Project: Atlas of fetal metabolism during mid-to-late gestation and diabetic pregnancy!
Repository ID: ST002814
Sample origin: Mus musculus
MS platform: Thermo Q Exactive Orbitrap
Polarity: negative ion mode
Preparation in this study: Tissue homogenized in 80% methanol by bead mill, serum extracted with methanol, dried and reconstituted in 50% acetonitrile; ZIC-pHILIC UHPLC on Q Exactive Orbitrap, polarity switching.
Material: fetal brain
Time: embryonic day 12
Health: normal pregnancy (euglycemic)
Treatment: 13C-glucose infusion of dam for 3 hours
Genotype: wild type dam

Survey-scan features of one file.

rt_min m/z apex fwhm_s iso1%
21.72 370.8912 1.4e4 142 -
21.72 94.9687 1.3e4 35 -
21.72 258.9464 1.1e4 146 -
21.78 176.9342 5.9e4 173 -
21.78 154.9704 3.9e4 156 -
21.78 342.8708 1.1e4 146 -
21.78 348.8592 1.1e4 132 -
21.84 182.9465 2.4e4 28 -
21.90 332.8944 3.7e4 177 -
21.90 254.9295 2.1e4 149 -
21.90 288.0688 1.6e4 156 -
21.96 168.9470 1.1e4 146 -
22.01 194.9507 1.2e5 160 -
22.01 194.9628 1.8e4 153 -
22.01 245.9761 1.4e4 208 -
22.01 173.9684 1.4e4 177 -
22.01 394.8573 1.2e4 166 -
22.01 352.8926 1.1e4 149 -
22.01 189.9569 1.1e4 153 -
22.07 182.9871 6.5e4 14 -
22.07 154.9580 6.0e4 184 -
22.07 142.9614 1.5e4 156 -
22.07 312.9086 1.4e4 146 -
22.12 292.9148 1.9e4 146 -
22.12 296.8809 1.7e4 212 -
22.12 198.9479 1.7e4 163 -
22.19 168.9594 4.0e4 153 -
22.19 447.9935 1.2e4 159 -
22.24 152.9818 2.5e4 153 -
22.24 232.9480 2.3e4 149 -
22.24 276.9246 1.6e4 149 -
22.24 315.8836 1.5e4 176 -
22.24 76.9897 1.1e4 170 -
22.30 97.0390 1.7e4 128 -
22.30 388.8515 1.5e4 170 -
22.36 252.9424 2.5e4 156 -
22.36 107.0233 1.8e4 76 -
22.36 99.0183 1.7e4 114 -
22.36 152.0447 1.3e4 100 -
22.36 133.0165 1.2e4 191 -
22.41 212.9488 2.0e4 153 -
22.41 192.9741 1.6e4 149 -
22.41 166.0601 1.5e4 174 -
22.41 182.9425 1.1e4 41 -
22.41 138.0291 1.1e4 80 -
22.47 83.0234 4.4e4 76 -
22.53 114.9499 4.1e4 191 -
22.53 148.9601 2.8e4 132 -
22.53 214.9322 1.8e4 146 -
22.53 328.8862 1.4e4 146 -
22.53 268.9189 1.1e4 142 -
22.53 75.9929 1.1e4 153 -
22.59 90.9697 2.2e5 188 -
22.59 182.9296 3.5e4 75 -
22.59 372.8745 1.7e4 160 -
22.59 82.0282 1.3e4 198 -
22.59 115.0495 1.3e4 264 -
22.64 156.9413 1.8e5 160 -
22.64 222.9135 1.3e5 153 -
22.64 140.9638 1.1e5 160 13
22.64 180.9564 9.2e4 156 -
22.64 74.9922 6.4e4 215 -
22.64 134.9593 4.9e4 177 -
22.64 136.0498 4.3e4 48 -
22.64 262.9062 2.8e4 128 -
22.64 268.0698 2.5e4 160 -
22.64 158.9742 2.4e4 163 -
22.64 306.8956 1.9e4 156 -
22.64 256.8893 1.9e4 132 -
22.64 305.9926 1.8e4 121 -
22.64 312.9003 1.7e4 160 -
22.64 132.9825 1.5e4 135 -
22.64 172.9749 1.5e4 132 -
22.64 290.0154 1.5e4 111 -
22.64 87.0183 1.2e4 261 -
22.64 112.9342 1.1e4 184 -
22.64 150.9363 1.1e4 146 -
22.64 198.9160 1.1e4 153 -
22.70 122.9658 2.1e5 184 -
22.70 184.9660 1.2e5 197 -
22.70 106.0393 9.7e4 65 -
22.70 109.0390 6.9e4 111 -
22.70 206.9482 6.7e4 180 -
22.70 166.9556 6.5e4 184 -
22.70 246.9284 6.4e4 156 -
22.70 162.9586 4.4e4 163 -
22.70 125.0338 3.9e4 114 -
22.70 328.8769 3.2e4 163 -
22.70 113.0339 2.9e4 170 -
22.70 122.0342 2.9e4 48 -
22.70 148.0498 2.9e4 79 -
22.70 134.0342 2.8e4 52 -
22.70 132.0549 2.7e4 51 -
22.70 124.0499 2.2e4 41 -
22.70 110.0342 2.1e4 86 -
22.70 95.0233 2.1e4 114 -
22.70 163.0607 1.9e4 86 -
22.70 108.0186 1.9e4 69 -
22.70 166.0598 1.8e4 24 -
22.70 140.0447 1.4e4 45 -
22.70 175.0606 1.4e4 94 -
22.70 91.0285 1.3e4 118 -
22.70 164.0449 1.3e4 83 -
22.70 139.0495 1.2e4 167 -
22.70 126.0291 1.2e4 235 -
22.70 206.9358 1.2e4 153 -
22.70 150.0655 1.2e4 156 -
22.70 240.0209 1.1e4 128 -
22.76 188.9376 1.6e5 180 -
22.76 228.9305 1.2e5 173 -
22.76 312.0095 5.4e4 86 -
22.76 294.9019 3.9e4 34 -
22.76 272.0173 3.5e4 55 -
22.76 179.0542 2.7e4 260 -
22.76 377.9808 2.2e4 37 -
22.76 334.8937 2.0e4 34 -
22.76 312.9126 1.6e4 24 -
22.76 107.0345 1.2e4 128 -
22.76 272.9206 1.1e4 27 -
22.82 314.8843 8.5e4 176 -
22.82 195.9041 4.0e4 24 -
22.82 117.9269 2.8e4 17 -
22.82 184.9299 2.6e4 41 -
22.82 221.1530 2.1e4 20 -
22.82 311.2938 1.8e4 30 -
22.82 316.0430 1.4e4 124 -
22.82 299.2575 1.4e4 17 -
22.82 498.8258 1.3e4 41 -
22.82 235.1324 1.3e4 17 -
22.82 114.9323 1.3e4 34 -
22.82 192.9097 1.2e4 20 -
22.82 547.9522 1.2e4 131 -
22.87 328.9232 1.9e5 176 -
22.87 297.1513 1.1e5 24 20
22.87 182.9346 9.8e4 31 -
22.87 182.9868 8.3e4 34 -
22.87 235.1198 6.2e4 24 -
22.87 339.1978 6.2e4 24 25
22.87 183.0273 5.7e4 41 -
22.87 265.1465 4.3e4 20 -
22.87 272.8817 3.8e4 27 -
22.87 292.1904 3.6e4 20 -
22.87 329.9226 3.3e4 166 -
22.87 414.8429 3.2e4 30 27
22.87 94.9684 2.9e4 27 -
22.87 207.0104 2.6e4 24 -
22.87 264.1590 2.0e4 24 -
22.87 330.9199 1.7e4 169 -
22.87 253.1431 1.1e4 17 -
22.93 406.9000 1.5e5 31 21
22.93 490.8711 1.2e5 17 -
22.93 154.9455 1.2e5 27 -
22.93 492.8684 9.1e4 20 -
22.93 173.9557 8.9e4 27 16
22.93 189.1299 7.0e4 20 -
22.93 488.8743 6.0e4 17 -
22.93 183.0294 5.5e4 41 -
22.93 134.9713 4.1e4 51 -
22.93 226.1795 3.7e4 59 -
22.93 392.8611 3.6e4 34 -
22.93 485.1310 2.7e4 17 -
22.93 318.9027 2.6e4 20 -
22.93 185.0259 2.2e4 34 -
22.93 484.8766 2.2e4 34 -
22.93 499.1465 2.1e4 27 -
22.93 148.9506 2.0e4 17 -
22.93 316.9053 1.9e4 20 -
22.93 430.8690 1.7e4 13 -
22.93 95.0035 1.7e4 73 -
22.93 361.2579 1.7e4 20 -
22.93 428.8710 1.6e4 13 -
22.93 167.0519 1.6e4 48 -
22.93 155.9452 1.4e4 30 -
22.93 520.8062 1.4e4 27 -
22.93 156.9533 1.4e4 41 -
22.93 388.8897 1.4e4 23 -
22.93 166.1094 1.3e4 24 -
22.93 436.8232 1.2e4 197 -
22.93 510.8726 1.2e4 42 -
22.93 327.9833 1.1e4 55 -
22.98 232.9231 1.1e5 27 -
22.98 235.1799 9.4e4 24 20
22.98 174.9529 6.1e4 27 -
22.98 290.0277 5.0e4 194 -
22.98 494.8652 3.6e4 17 -
22.98 208.9330 3.5e4 30 -
22.98 160.0749 2.5e4 20 -
22.98 236.1640 2.0e4 27 -
22.98 276.1952 1.7e4 20 -
22.98 248.1640 1.7e4 20 -
22.98 233.9226 1.6e4 30 -
22.98 210.9299 1.6e4 27 -
22.98 525.9703 1.2e4 51 -
23.04 182.9904 9.0e4 27 -
23.04 235.9520 5.4e4 38 -
23.04 248.9718 4.3e4 17 -
23.04 247.1801 3.2e4 20 -
23.04 194.9384 2.8e4 73 -
23.04 184.9509 2.6e4 198 -
23.04 160.9097 2.5e4 34 -
23.04 105.9341 2.4e4 37 -
23.04 310.9002 2.4e4 23 -
23.04 94.9887 2.4e4 92 -
23.04 166.0752 2.2e4 92 -
23.04 133.0640 2.2e4 20 -
23.04 329.2862 1.7e4 38 -
23.04 94.9817 1.6e4 70 -
23.04 313.9292 1.4e4 30 -
23.04 195.1011 1.3e4 23 -
23.04 336.3253 1.3e4 24 -
23.04 219.2097 1.3e4 35 -
23.04 420.8517 1.2e4 30 -
23.04 234.9199 1.1e4 17 -
23.10 411.0874 6.1e4 49 22
23.10 191.0179 5.4e4 52 -
23.10 343.0615 4.0e4 56 -
23.10 205.1580 3.9e4 27 -
23.10 158.9098 2.4e4 20 -
23.10 163.1108 2.3e4 14 -
23.10 167.1172 2.2e4 30 -
23.10 233.1895 2.2e4 17 -
23.10 96.9831 2.0e4 181 -
23.10 123.9003 1.9e4 55 -
23.10 183.0796 1.3e4 17 -
23.15 358.8784 2.2e4 175 -
23.15 193.0245 1.4e4 39 -
23.21 182.9372 8.2e4 31 -
23.21 184.9515 2.9e4 70 -
23.21 120.0436 2.2e4 42 -
23.21 166.0307 1.7e4 17 -
23.21 192.0210 1.4e4 41 -
23.21 224.9289 1.2e4 114 -
23.27 94.9757 1.5e4 372 -
23.32 182.9547 7.3e4 229 -
23.32 166.0468 1.2e4 59 -
23.32 140.0100 1.1e4 101 -
23.39 184.9663 5.0e4 22 -
23.39 94.9687 2.4e4 80 -
23.39 182.9436 2.4e4 25 -
23.45 183.0297 3.8e4 29 -
23.45 186.9318 2.4e4 118 -
23.50 336.8966 5.8e4 164 27
23.50 139.0052 3.5e4 139 -
23.50 182.9296 3.5e4 36 -
23.50 182.9449 2.4e4 39 -
23.50 116.9326 2.2e4 147 -
23.50 94.9820 1.5e4 154 -
23.57 114.9345 4.7e4 125 -
23.57 200.9101 1.6e4 107 -
23.57 138.9421 1.2e4 98 -
23.63 184.9363 6.4e4 151 -
23.68 396.0233 4.3e4 118 -
23.68 124.0055 1.6e4 107 -
23.74 139.9363 4.7e4 126 -
23.74 182.9733 3.0e4 392 -
23.74 141.9359 1.2e4 129 -
23.80 398.0188 1.9e4 118 -
23.80 166.0450 1.6e4 95 -
23.80 136.9405 1.2e4 122 -
23.87 182.8967 5.8e4 61 -
23.87 335.9002 1.6e4 154 -
23.87 109.9401 1.6e4 112 -
23.87 94.9542 1.5e4 101 -
23.87 185.0283 1.1e4 29 -
23.92 374.0417 1.4e4 126 -
23.98 182.9968 2.8e4 26 -
23.98 166.0450 1.7e4 54 -
23.98 301.9299 1.4e4 169 -
24.05 136.9466 3.0e4 115 -
24.05 380.9034 2.9e4 145 35
24.17 184.9883 3.0e4 51 -
24.17 275.9337 2.9e4 193 -
24.17 302.9263 2.3e4 137 -
24.23 440.8697 1.9e4 108 -
24.29 109.0390 3.8e4 14 -
24.29 259.9193 2.2e4 218 -
24.29 379.9069 1.7e4 159 -
24.29 91.0291 1.5e4 43 -
24.29 248.5801 1.1e4 148 -
24.35 182.9373 8.9e4 44 -
24.35 182.9899 8.9e4 105 -
24.35 166.0308 2.2e4 54 -
24.41 109.0026 1.1e4 40 -
24.59 184.9662 5.8e4 69 -
24.59 106.0393 3.4e4 29 -
24.65 182.9346 1.1e5 29 -
24.65 182.8986 3.0e4 36 -
24.65 94.9691 2.4e4 69 -
24.71 94.9913 4.8e4 33 -
24.71 260.9165 1.1e4 250 -
24.77 402.8849 1.1e4 243 -
24.83 184.9858 3.5e4 210 -
24.83 169.1215 1.2e4 133 -
24.89 182.9292 4.1e4 62 -
24.89 163.9857 2.2e4 172 -
24.89 166.0457 1.7e4 76 -
24.95 182.9374 8.5e4 25 -
24.95 182.9443 2.8e4 54 -
24.95 241.0705 1.1e4 239 -
24.95 278.9269 1.1e4 222 -
25.01 183.0274 5.8e4 47 -
25.01 242.9597 3.5e4 208 -
25.01 182.9406 1.9e4 58 -
25.13 182.9781 2.9e4 58 -
25.13 167.0519 1.8e4 116 -
25.19 182.9294 2.8e4 58 -
25.25 182.9871 9.1e4 40 -
25.25 94.9686 1.9e4 96 -
25.25 200.9495 1.2e4 250 -
25.37 166.0285 2.5e4 147 -
25.43 183.0275 6.1e4 46 -
25.43 94.9912 3.6e4 25 -
25.43 184.9509 2.8e4 226 -
25.43 185.0259 2.3e4 92 -
25.61 106.0393 2.5e4 18 -
25.74 94.9912 3.1e4 28 -
25.85 182.9898 9.2e4 64 -
25.85 166.0451 2.2e4 72 -
25.85 94.9695 1.1e4 39 -
25.91 182.9296 4.0e4 71 -
25.97 184.9329 3.1e4 42 -
25.97 166.0774 2.4e4 32 -
26.03 184.8932 1.3e4 24 -
26.14 94.9912 2.9e4 25 -
26.20 182.9367 1.1e5 42 -
26.20 167.0519 1.9e4 71 -
26.32 184.9864 3.3e4 116 -
26.32 79.9553 2.9e4 231 -
26.32 166.0751 2.7e4 177 -
26.38 182.9963 2.7e4 92 -
26.38 166.0457 2.0e4 103 -
26.38 124.0386 1.2e4 70 -
26.44 182.9556 8.5e4 121 -
26.44 182.9540 7.9e4 156 -
26.55 182.9350 1.0e5 60 -
26.55 184.9310 3.2e4 57 -
26.61 182.9866 8.8e4 60 -
26.67 167.0518 2.0e4 32 -
26.67 166.0643 1.9e4 350 -
26.73 182.9413 2.5e4 29 -
26.79 182.9806 2.7e4 28 -
26.85 194.9042 2.1e4 74 -
26.91 182.9458 2.9e4 50 -
26.91 72.0074 1.3e4 325 -
26.97 183.0292 5.2e4 32 -
26.97 182.9785 3.0e4 78 -
26.97 79.9553 2.7e4 46 -
26.97 184.9511 2.7e4 81 -
27.14 182.9886 8.7e4 32 -
27.14 94.9913 1.9e4 31 -
27.49 182.9953 2.8e4 49 -
27.55 182.9270 1.7e4 56 -
27.73 106.9419 3.1e4 21 -
